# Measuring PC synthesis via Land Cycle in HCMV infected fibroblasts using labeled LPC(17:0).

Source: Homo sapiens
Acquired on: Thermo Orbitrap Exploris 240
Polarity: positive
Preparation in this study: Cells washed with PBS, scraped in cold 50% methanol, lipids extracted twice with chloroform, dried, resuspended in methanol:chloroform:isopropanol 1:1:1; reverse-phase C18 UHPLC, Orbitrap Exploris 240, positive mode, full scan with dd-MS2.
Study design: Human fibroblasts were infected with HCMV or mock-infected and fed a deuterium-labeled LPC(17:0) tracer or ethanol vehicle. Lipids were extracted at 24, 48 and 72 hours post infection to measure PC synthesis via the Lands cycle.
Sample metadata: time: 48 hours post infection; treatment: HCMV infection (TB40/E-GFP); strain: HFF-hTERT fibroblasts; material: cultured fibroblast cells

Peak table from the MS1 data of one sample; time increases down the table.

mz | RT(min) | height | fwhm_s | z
503.4135 | 16.74 | 6.7e4 | 227 | -
464.2642 | 16.77 | 1.6e5 | 436 | -
499.1832 | 16.88 | 6.3e4 | 22 | -
728.6667 | 16.90 | 8.6e4 | 153 | -
713.6478 | 16.90 | 8.2e4 | 137 | -
878.8161 | 16.96 | 9.1e4 | 35 | -
532.4478 | 16.96 | 5.2e4 | 30 | -
516.3319 | 16.97 | 1.0e5 | 332 | -
399.3662 | 16.97 | 8.1e4 | 112 | -
904.8316 | 16.99 | 8.2e4 | 31 | -
423.2142 | 17.05 | 6.2e5 | 570 | -
417.1439 | 17.07 | 7.5e4 | 111 | -
471.2141 | 17.08 | 2.7e5 | 478 | -
646.4733 | 17.08 | 7.6e4 | 260 | -
658.4099 | 17.08 | 5.9e4 | 187 | -
963.9136 | 17.08 | 5.8e4 | 13 | -
258.2701 | 17.11 | 9.4e4 | 57 | -
878.7275 | 17.11 | 5.1e4 | 53 | -
409.1621 | 17.12 | 1.4e5 | 438 | -
312.3260 | 17.12 | 7.2e4 | 238 | -
596.3580 | 17.14 | 5.8e4 | 138 | -
683.3184 | 17.16 | 1.8e5 | 332 | -
431.2428 | 17.16 | 7.7e4 | 104 | -
454.2281 | 17.16 | 6.8e4 | 254 | -
535.3968 | 17.18 | 3.8e5 | 580 | -
750.5576 | 17.20 | 1.4e5 | 59 | -
663.6113 | 17.20 | 6.3e4 | 96 | -
585.4835 | 17.20 | 5.5e4 | 69 | -
424.2175 | 17.23 | 1.7e5 | 480 | -
559.4930 | 17.23 | 6.6e4 | 212 | -
382.1706 | 17.25 | 1.6e5 | 408 | -
720.4101 | 17.25 | 7.2e4 | 280 | 1
483.2716 | 17.26 | 4.2e5 | 527 | -
442.2951 | 17.26 | 8.9e4 | 309 | 1
904.8318 | 17.26 | 8.1e4 | 12 | -
437.2726 | 17.29 | 2.5e5 | 530 | -
602.4472 | 17.30 | 9.6e4 | 359 | -
472.2174 | 17.33 | 9.1e4 | 393 | -
457.1986 | 17.33 | 6.7e4 | 240 | -
401.1844 | 17.36 | 6.6e4 | 30 | -
512.2642 | 17.36 | 5.5e4 | 223 | -
532.3632 | 17.37 | 6.8e4 | 164 | -
482.4284 | 17.37 | 5.7e4 | 31 | -
666.3116 | 17.37 | 5.5e4 | 27 | -
972.8941 | 17.37 | 5.3e4 | 65 | -
904.8312 | 17.38 | 7.9e4 | 8 | -
565.4344 | 17.38 | 5.6e4 | 180 | -
930.8469 | 17.38 | 5.1e4 | 67 | -
469.2196 | 17.42 | 2.0e5 | 451 | -
574.2021 | 17.42 | 5.5e4 | 43 | -
631.4817 | 17.44 | 5.8e4 | 217 | -
313.2736 | 17.44 | 5.1e4 | 111 | -
457.1363 | 17.47 | 1.1e5 | 148 | -
467.1652 | 17.47 | 1.0e5 | 438 | -
970.8783 | 17.48 | 6.2e4 | 26 | -
969.8660 | 17.48 | 5.4e4 | 12 | -
768.7067 | 17.49 | 6.2e4 | 97 | -
906.8466 | 17.49 | 5.6e4 | 42 | -
678.3631 | 17.51 | 8.7e4 | 81 | -
762.2158 | 17.51 | 5.7e4 | 11 | -
231.0062 | 17.53 | 5.5e4 | 155 | -
568.2491 | 17.53 | 5.2e4 | 102 | -
707.3546 | 17.55 | 6.4e4 | 141 | -
442.2280 | 17.56 | 3.7e5 | 450 | -
427.1726 | 17.56 | 3.3e5 | 421 | -
542.4261 | 17.57 | 1.8e5 | 427 | -
484.2752 | 17.57 | 9.0e4 | 157 | -
904.8308 | 17.57 | 7.7e4 | 10 | -
396.3473 | 17.57 | 6.3e4 | 8 | -
441.1883 | 17.59 | 6.6e4 | 105 | -
757.3549 | 17.60 | 5.4e4 | 151 | -
493.2584 | 17.63 | 7.5e4 | 330 | -
209.2012 | 17.64 | 7.5e4 | 271 | -
453.2247 | 17.66 | 2.3e5 | 466 | -
543.4295 | 17.66 | 5.6e4 | 155 | -
629.5541 | 17.67 | 1.6e5 | 403 | -
536.4001 | 17.67 | 1.5e5 | 572 | -
904.8316 | 17.67 | 8.2e4 | 10 | -
349.2948 | 17.67 | 7.2e4 | 70 | -
353.2661 | 17.67 | 7.0e4 | 137 | -
725.3654 | 17.68 | 1.4e5 | 404 | -
466.1447 | 17.68 | 7.7e4 | 115 | -
485.1587 | 17.68 | 6.2e4 | 50 | -
962.9090 | 17.70 | 7.0e4 | 21 | -
660.5922 | 17.70 | 5.2e4 | 67 | -
550.3526 | 17.71 | 2.2e5 | 419 | -
398.3629 | 17.73 | 2.9e5 | 553 | -
740.6757 | 17.73 | 1.0e5 | 131 | -
756.6976 | 17.73 | 6.4e4 | 53 | -
661.4924 | 17.73 | 5.9e4 | 58 | -
450.3577 | 17.75 | 3.0e5 | 427 | -
443.2312 | 17.75 | 6.3e4 | 88 | -
963.9128 | 17.78 | 5.0e4 | 56 | -
485.2725 | 17.79 | 2.1e5 | 490 | -
377.1959 | 17.81 | 1.4e5 | 339 | -
532.2749 | 17.81 | 7.0e4 | 108 | -
945.8662 | 17.81 | 5.6e4 | 99 | -
359.2046 | 17.82 | 2.7e5 | 669 | -
484.1553 | 17.82 | 2.2e5 | 243 | -
467.2621 | 17.82 | 9.0e4 | 398 | -
773.3651 | 17.82 | 5.6e4 | 30 | -
668.5820 | 17.82 | 5.5e4 | 158 | -
479.3196 | 17.86 | 2.0e5 | 456 | -
962.9099 | 17.86 | 6.7e4 | 7 | -
438.2757 | 17.86 | 5.1e4 | 7 | -
702.3996 | 17.88 | 7.8e4 | 190 | -
490.3162 | 17.88 | 6.6e4 | 63 | -
626.2330 | 17.88 | 5.5e4 | 55 | -
520.3632 | 17.89 | 4.4e5 | 461 | 1
726.3688 | 17.89 | 7.4e4 | 128 | -
394.1780 | 17.89 | 6.1e4 | 118 | -
464.3733 | 17.90 | 1.3e5 | 317 | -
665.3081 | 17.90 | 1.1e5 | 177 | -
548.3581 | 17.90 | 1.0e5 | 135 | 1
628.5507 | 17.92 | 3.8e5 | 425 | -
395.2258 | 17.92 | 3.2e5 | 495 | -
562.4100 | 17.92 | 2.4e5 | 391 | -
572.4366 | 17.92 | 2.0e5 | 596 | 1
610.4099 | 17.92 | 1.2e5 | 122 | -
811.7569 | 17.92 | 6.3e4 | 40 | -
696.6131 | 17.92 | 5.6e4 | 15 | -
404.2068 | 17.93 | 3.0e5 | 590 | -
765.5766 | 17.93 | 1.9e5 | 573 | -
526.2023 | 17.93 | 1.2e5 | 150 | -
660.3528 | 17.93 | 8.3e4 | 161 | -
576.4173 | 17.93 | 6.7e4 | 12 | -
548.3944 | 17.93 | 5.7e4 | 39 | -
957.8663 | 17.95 | 1.2e5 | 51 | -
258.2701 | 17.96 | 8.2e4 | 70 | -
762.4567 | 17.97 | 6.0e4 | 81 | -
470.2229 | 17.99 | 6.5e4 | 93 | -
642.3422 | 18.00 | 8.4e4 | 433 | -
574.3160 | 18.00 | 7.1e4 | 85 | -
569.3665 | 18.01 | 1.7e5 | 387 | -
647.2976 | 18.01 | 5.4e4 | 21 | -
460.3057 | 18.07 | 1.8e5 | 396 | -
674.5043 | 18.07 | 1.2e5 | 461 | -
657.5854 | 18.08 | 1.6e5 | 206 | -
488.3006 | 18.08 | 7.8e4 | 190 | -
484.2691 | 18.10 | 6.1e5 | 641 | -
494.4113 | 18.10 | 1.3e5 | 410 | -
503.3559 | 18.11 | 1.3e5 | 354 | -
878.8165 | 18.11 | 7.6e4 | 48 | -
426.3425 | 18.11 | 6.3e4 | 269 | -
752.3995 | 18.16 | 5.2e4 | 176 | -
377.2151 | 18.18 | 2.7e5 | 576 | -
526.3162 | 18.18 | 2.4e5 | 527 | 1
440.3581 | 18.18 | 1.3e5 | 318 | -
521.4393 | 18.19 | 5.3e4 | 255 | -
684.3219 | 18.23 | 8.9e4 | 216 | -
531.2716 | 18.26 | 1.8e5 | 463 | -
372.3472 | 18.26 | 5.2e4 | 76 | -
428.1760 | 18.27 | 9.1e4 | 258 | -
751.5611 | 18.27 | 8.5e4 | 25 | -
904.8315 | 18.27 | 7.9e4 | 58 | -
484.3843 | 18.32 | 1.5e5 | 489 | -
568.3630 | 18.33 | 4.4e5 | 476 | -
422.2173 | 18.33 | 2.0e5 | 465 | -
479.3923 | 18.33 | 1.8e5 | 332 | -
454.3738 | 18.33 | 1.0e5 | 429 | -
419.2428 | 18.34 | 1.9e5 | 486 | -
498.3999 | 18.34 | 1.4e5 | 428 | -
601.5232 | 18.36 | 1.4e5 | 385 | -
741.6792 | 18.36 | 6.3e4 | 59 | -
380.3522 | 18.37 | 9.7e4 | 154 | -
804.5035 | 18.37 | 6.0e4 | 17 | -
962.9088 | 18.37 | 5.8e4 | 67 | -
586.4524 | 18.38 | 2.0e5 | 428 | -
410.3476 | 18.38 | 8.2e4 | 208 | -
502.3526 | 18.41 | 3.4e5 | 481 | -
703.4029 | 18.41 | 5.2e4 | 49 | -
341.1746 | 18.51 | 5.2e4 | 22 | -
558.4210 | 18.56 | 9.6e4 | 434 | -
767.4120 | 18.58 | 6.1e4 | 121 | 1
412.1885 | 18.60 | 7.0e4 | 84 | -
405.2101 | 18.62 | 8.4e4 | 247 | -
554.3475 | 18.70 | 9.2e4 | 29 | -
506.3474 | 18.71 | 7.8e4 | 178 | -
484.2752 | 18.73 | 9.4e4 | 67 | -
381.2975 | 18.77 | 8.8e4 | 383 | -
763.7279 | 18.78 | 5.4e4 | 30 | -
508.1918 | 18.80 | 5.1e4 | 57 | -
617.4662 | 18.81 | 7.8e4 | 122 | -
572.4882 | 18.82 | 1.4e5 | 395 | -
410.1655 | 18.88 | 5.2e4 | 377 | -
258.2701 | 19.00 | 7.6e4 | 12 | -
491.2311 | 19.04 | 5.2e4 | 196 | -
463.2802 | 19.18 | 5.0e4 | 93 | -
509.2121 | 19.21 | 5.1e4 | 203 | -
579.2715 | 19.22 | 5.6e4 | 75 | -
988.9231 | 19.47 | 5.0e4 | 98 | -
878.8163 | 19.51 | 7.7e4 | 62 | -
514.3949 | 19.52 | 9.6e4 | 382 | -
551.3562 | 19.52 | 8.5e4 | 206 | -
616.4627 | 19.60 | 2.0e5 | 475 | -
420.3448 | 19.66 | 7.7e4 | 247 | -
878.8161 | 19.69 | 6.5e4 | 19 | -
611.4133 | 19.69 | 5.5e4 | 96 | -
225.1961 | 19.77 | 9.9e4 | 444 | -
507.3655 | 19.81 | 9.9e4 | 417 | 1
478.3890 | 19.84 | 5.3e5 | 489 | -
528.4107 | 19.84 | 2.0e5 | 494 | -
396.3320 | 19.84 | 9.2e4 | 319 | -
420.2462 | 19.84 | 6.2e4 | 90 | -
302.3052 | 19.85 | 6.9e4 | 104 | -
423.2206 | 19.85 | 5.1e4 | 17 | -
904.8306 | 19.86 | 6.3e4 | 19 | -
593.4659 | 20.06 | 5.7e4 | 39 | -
587.4557 | 20.08 | 7.1e4 | 76 | -
485.3877 | 20.12 | 5.1e4 | 57 | -
685.6165 | 20.18 | 1.3e5 | 104 | -
420.3189 | 20.18 | 5.6e4 | 470 | -
904.8315 | 20.22 | 6.3e4 | 16 | -
341.2685 | 20.34 | 8.0e4 | 378 | -
520.4359 | 20.37 | 1.2e5 | 387 | -
535.1525 | 20.37 | 6.2e4 | 181 | -
962.9088 | 20.37 | 5.2e4 | 21 | 1
972.8940 | 20.39 | 5.7e4 | 19 | -
946.8782 | 20.41 | 5.2e4 | 21 | -
722.5266 | 20.44 | 5.4e4 | 132 | -
979.8506 | 20.51 | 5.1e4 | 11 | -
536.3370 | 20.62 | 5.3e4 | 114 | -
904.8317 | 20.67 | 6.0e4 | 32 | -
212.2009 | 20.70 | 5.1e4 | 16 | -
228.2321 | 20.77 | 5.0e4 | 317 | -
748.5408 | 20.80 | 5.3e4 | 56 | -
700.2516 | 20.80 | 5.2e4 | 90 | -
529.4140 | 20.82 | 6.0e4 | 69 | -
660.5923 | 20.92 | 5.1e4 | 159 | -
474.0711 | 20.95 | 1.6e5 | 222 | -
470.3686 | 20.96 | 7.2e4 | 26 | -
357.3183 | 20.99 | 8.5e4 | 270 | -
418.2588 | 21.04 | 5.7e5 | 711 | -
415.2115 | 21.04 | 7.2e4 | 62 | -
878.8163 | 21.04 | 6.8e4 | 30 | -
339.3450 | 21.08 | 1.2e5 | 619 | -
295.1902 | 21.10 | 5.0e4 | 21 | -
379.0137 | 21.14 | 5.4e4 | 72 | -
448.2693 | 21.17 | 1.1e5 | 444 | 1
904.8318 | 21.18 | 7.3e4 | 37 | -
285.1539 | 21.19 | 5.4e4 | 123 | -
962.9086 | 21.23 | 5.2e4 | 45 | -
630.4784 | 21.32 | 1.5e5 | 558 | -
258.2701 | 21.33 | 9.2e4 | 159 | -
310.0085 | 21.33 | 6.6e4 | 100 | -
596.3580 | 21.34 | 5.2e4 | 41 | -
414.2695 | 21.43 | 2.6e5 | 837 | -
461.3090 | 21.51 | 7.0e4 | 34 | -
676.5562 | 21.51 | 5.6e4 | 29 | -
488.3370 | 21.52 | 8.8e4 | 290 | 1
904.8304 | 21.52 | 6.4e4 | 21 | -
660.4890 | 21.59 | 1.4e5 | 423 | -
766.5799 | 21.59 | 5.6e4 | 20 | -
335.2791 | 21.63 | 8.4e4 | 39 | -
513.8425 | 21.70 | 1.3e5 | 91 | -
521.7724 | 21.70 | 5.6e4 | 37 | -
878.8162 | 21.73 | 5.9e4 | 11 | -
613.5145 | 21.78 | 6.5e4 | 10 | -
704.5150 | 21.80 | 1.0e5 | 12 | -
435.3216 | 21.80 | 9.1e4 | 8 | -
774.6002 | 21.81 | 3.2e5 | 3 | -
760.5846 | 21.81 | 2.8e5 | 3 | -
585.4837 | 21.81 | 9.2e4 | 6 | 1
476.3067 | 21.81 | 6.2e4 | 6 | -
445.2697 | 21.81 | 5.8e4 | 9 | -
917.6983 | 21.81 | 5.4e4 | 12 | 1
564.3589 | 21.82 | 1.7e5 | 5 | 1
520.3330 | 21.82 | 1.1e5 | 5 | -
565.3533 | 21.82 | 1.1e5 | 6 | 2
446.2901 | 21.82 | 9.4e4 | 8 | -
484.2752 | 21.82 | 8.8e4 | 169 | -
718.5305 | 21.82 | 8.0e4 | 188 | -
920.5562 | 21.82 | 7.5e4 | 5 | 1
876.5303 | 21.82 | 6.0e4 | 4 | -
512.3370 | 21.82 | 5.2e4 | 14 | -
707.4907 | 21.82 | 5.1e4 | 4 | -
878.7276 | 21.82 | 5.0e4 | 78 | -
445.2334 | 21.84 | 2.1e5 | 7 | 1
363.1566 | 21.84 | 1.7e5 | 569 | -
608.3853 | 21.84 | 1.4e5 | 5 | -
551.3709 | 21.84 | 1.1e5 | 18 | -
543.3403 | 21.84 | 6.9e4 | 5 | -
964.5827 | 21.84 | 6.8e4 | 4 | -
579.4022 | 21.85 | 1.9e5 | 20 | 1
652.4114 | 21.85 | 8.0e4 | 6 | -
505.1988 | 21.85 | 7.6e4 | 23 | 1
1008.6091 | 21.85 | 5.2e4 | 4 | -
607.4335 | 21.87 | 1.8e5 | 21 | 1
295.9565 | 21.87 | 1.2e5 | 12 | -
635.4647 | 21.87 | 1.1e5 | 21 | 1
587.3664 | 21.87 | 8.8e4 | 8 | 2
609.3795 | 21.87 | 6.3e4 | 9 | -
663.4959 | 21.87 | 6.2e4 | 19 | -
557.3485 | 21.87 | 5.6e4 | 5 | -
397.1413 | 21.88 | 1.2e5 | 26 | 1
415.1518 | 21.88 | 1.0e5 | 47 | -
497.3818 | 21.88 | 1.0e5 | 13 | 1
420.8850 | 21.88 | 7.2e4 | 16 | -
487.1882 | 21.88 | 5.4e4 | 17 | -
552.3743 | 21.88 | 5.1e4 | 13 | -
306.2766 | 21.91 | 1.5e5 | 560 | -
439.1883 | 21.91 | 8.7e4 | 19 | 1
425.1362 | 21.91 | 6.1e4 | 20 | -
608.8770 | 21.93 | 7.8e4 | 10 | -
488.8722 | 21.93 | 6.2e4 | 13 | -
624.8473 | 21.93 | 6.1e4 | 12 | -
379.1307 | 21.95 | 1.9e5 | 22 | -
566.8888 | 21.95 | 1.9e5 | 11 | -
770.8505 | 21.95 | 1.4e5 | 10 | 1
447.9040 | 21.95 | 5.8e4 | 16 | -
556.8597 | 21.95 | 5.3e4 | 12 | -
540.8896 | 21.95 | 5.2e4 | 12 | -
446.8878 | 21.95 | 5.2e4 | 16 | -
906.8248 | 21.95 | 5.1e4 | 6 | -
719.8535 | 21.95 | 5.0e4 | 11 | -
226.9514 | 21.96 | 3.0e5 | 13 | -
702.8634 | 21.96 | 2.2e5 | 10 | 1
498.9014 | 21.96 | 2.0e5 | 12 | 1
838.8374 | 21.96 | 1.4e5 | 8 | -
429.2402 | 21.96 | 1.3e5 | 21 | -
692.8347 | 21.96 | 8.3e4 | 12 | -
760.8218 | 21.96 | 6.5e4 | 11 | -
430.9139 | 21.98 | 3.2e5 | 12 | 1
278.2453 | 21.98 | 2.2e5 | 560 | -
634.8761 | 21.98 | 1.5e5 | 11 | -
362.9263 | 21.98 | 1.0e5 | 12 | -
242.9253 | 22.00 | 5.8e4 | 15 | -
288.9219 | 22.11 | 9.3e4 | 33 | -
513.8428 | 22.39 | 7.9e4 | 3 | -
209.1172 | 22.44 | 1.3e5 | 3 | -
209.1172 | 22.50 | 1.2e5 | 4 | -
513.8429 | 22.51 | 1.7e5 | 3 | -
379.0138 | 22.51 | 1.4e5 | 6 | -
467.8374 | 22.63 | 5.3e5 | 7 | -
393.0660 | 22.63 | 2.6e5 | 6 | -
209.1172 | 22.63 | 1.4e5 | 16 | -
513.8429 | 22.80 | 7.8e4 | 4 | -
209.1172 | 22.84 | 1.0e5 | 17 | -
513.8429 | 22.87 | 8.6e4 | 4 | -
209.1171 | 23.18 | 1.1e5 | 13 | -
214.9176 | 23.50 | 7.7e4 | 74 | -
350.8924 | 23.62 | 7.4e4 | 80 | -
282.9049 | 23.63 | 6.2e4 | 83 | -
209.1172 | 24.92 | 8.1e4 | 109 | -
436.2693 | 26.46 | 3.2e5 | 87 | -
464.2642 | 26.46 | 6.2e4 | 61 | -
274.2740 | 26.47 | 1.4e5 | 16 | 1
295.1902 | 26.48 | 5.5e4 | 20 | -
484.2691 | 26.50 | 3.2e5 | 80 | 1
469.2196 | 26.51 | 6.3e4 | 8 | -
660.3527 | 26.54 | 6.5e4 | 8 | 1
209.1172 | 26.55 | 2.9e5 | 67 | -
251.1641 | 26.55 | 1.1e5 | 20 | -
302.3053 | 26.55 | 7.5e4 | 15 | -
720.4098 | 26.55 | 6.8e4 | 11 | 1
221.1172 | 26.57 | 1.1e5 | 21 | -
277.1797 | 26.57 | 8.5e4 | 28 | -
725.3654 | 26.57 | 7.1e4 | 10 | 1
448.2692 | 26.58 | 6.7e4 | 14 | -
514.3948 | 26.58 | 6.4e4 | 12 | -
602.4470 | 26.58 | 5.4e4 | 18 | -
358.2012 | 26.59 | 6.1e5 | 86 | 1
423.2142 | 26.59 | 2.5e5 | 81 | 1
502.3526 | 26.59 | 9.2e4 | 53 | 1
892.5401 | 26.59 | 7.4e4 | 8 | 1
371.1626 | 26.59 | 6.1e4 | 15 | -
418.2587 | 26.61 | 3.6e5 | 23 | 1
478.3162 | 26.61 | 3.5e5 | 21 | 1
483.2715 | 26.61 | 1.9e5 | 24 | 1
616.4626 | 26.61 | 1.7e5 | 14 | 1
660.4888 | 26.61 | 1.1e5 | 16 | 1
467.2620 | 26.61 | 8.9e4 | 14 | -
848.5139 | 26.61 | 7.7e4 | 11 | -
558.4208 | 26.61 | 7.4e4 | 22 | 1
646.4732 | 26.61 | 6.4e4 | 11 | -
528.4105 | 26.62 | 1.6e5 | 15 | -
704.5148 | 26.62 | 8.1e4 | 9 | 1
760.4620 | 26.62 | 7.0e4 | 7 | -
718.5305 | 26.62 | 6.5e4 | 15 | 1
327.0780 | 26.62 | 5.7e4 | 10 | -
409.1621 | 26.62 | 5.4e4 | 22 | -
472.2174 | 26.62 | 5.0e4 | 15 | -
572.4365 | 26.64 | 1.7e5 | 16 | 1
574.3161 | 26.64 | 9.2e4 | 12 | -
562.4100 | 26.64 | 7.7e4 | 17 | 1
550.3526 | 26.64 | 7.6e4 | 15 | -
804.4883 | 26.64 | 6.7e4 | 6 | -
716.4363 | 26.64 | 6.5e4 | 8 | -
309.2059 | 26.64 | 5.9e4 | 14 | -
466.2587 | 26.65 | 2.3e5 | 20 | -
526.3162 | 26.65 | 2.2e5 | 13 | 1
542.4260 | 26.65 | 1.8e5 | 17 | -
630.4783 | 26.65 | 1.6e5 | 12 | 1
702.3994 | 26.65 | 1.4e5 | 11 | -
512.4155 | 26.65 | 6.6e4 | 19 | -
610.4099 | 26.65 | 6.1e4 | 9 | -
471.2141 | 26.66 | 1.3e5 | 17 | -
531.2715 | 26.66 | 1.1e5 | 14 | -
299.0616 | 26.66 | 1.0e5 | 12 | -
617.3842 | 26.66 | 5.9e4 | 8 | -
